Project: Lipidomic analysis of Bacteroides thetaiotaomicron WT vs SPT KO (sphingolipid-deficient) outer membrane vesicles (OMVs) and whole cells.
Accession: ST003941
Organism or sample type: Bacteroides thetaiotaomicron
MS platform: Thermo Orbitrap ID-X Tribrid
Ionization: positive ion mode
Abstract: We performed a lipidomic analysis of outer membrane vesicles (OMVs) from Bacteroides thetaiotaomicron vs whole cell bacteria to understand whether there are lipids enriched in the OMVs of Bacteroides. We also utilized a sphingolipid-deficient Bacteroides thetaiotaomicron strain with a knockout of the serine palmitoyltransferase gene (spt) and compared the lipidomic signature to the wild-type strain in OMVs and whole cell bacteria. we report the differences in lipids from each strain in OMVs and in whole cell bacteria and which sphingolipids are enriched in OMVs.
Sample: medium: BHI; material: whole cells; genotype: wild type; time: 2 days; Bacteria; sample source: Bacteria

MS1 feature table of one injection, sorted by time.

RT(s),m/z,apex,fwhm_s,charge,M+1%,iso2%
814,398.884,1.1e5,42,-,-,-
814,218.911,8.1e4,41,-,-,-
814,514.899,7.6e4,42,-,-,-
814,559.845,6.6e4,18,-,-,-
814,518.860,5.5e4,14,-,-,-
814,512.416,5.4e4,3,-,-,-
814,1006.838,3.1e5,4,1,85,34
814,754.782,2.6e5,41,-,-,-
814,462.850,2.3e5,58,-,-,-
814,232.928,2.1e5,5,-,-,-
814,652.797,2.0e5,80,-,-,-
814,802.737,2.0e5,36,-,-,-
814,616.825,1.8e5,53,-,-,-
814,830.768,1.1e5,29,-,-,-
814,492.842,1.0e5,38,-,-,-
814,733.784,9.1e4,7,-,-,-
814,560.830,8.6e4,27,-,-,-
814,627.799,7.7e4,51,-,-,-
814,607.826,7.2e4,24,-,-,-
814,332.316,7.1e4,108,-,-,-
814,487.858,6.8e4,37,-,-,-
814,543.824,6.7e4,39,-,-,-
814,747.774,6.4e4,7,-,-,-
814,836.785,5.2e4,10,-,-,-
815,604.792,2.7e5,40,-,-,-
815,714.767,2.3e5,56,-,-,-
815,545.830,1.4e5,20,-,-,-
815,482.882,1.3e5,148,-,-,-
815,631.803,1.1e5,44,-,-,-
815,215.921,7.7e4,30,-,-,-
815,322.952,7.0e4,47,-,-,-
815,620.825,6.6e4,18,-,-,-
815,944.730,6.4e4,13,-,-,-
815,926.728,6.2e4,24,-,-,-
815,1006.699,6.0e4,4,-,-,-
815,634.811,6.0e4,2,-,-,-
815,680.828,5.6e4,10,-,-,-
815,928.721,5.2e4,4,-,-,-
815,844.725,1.3e5,41,-,-,-
815,617.816,9.9e4,21,-,-,-
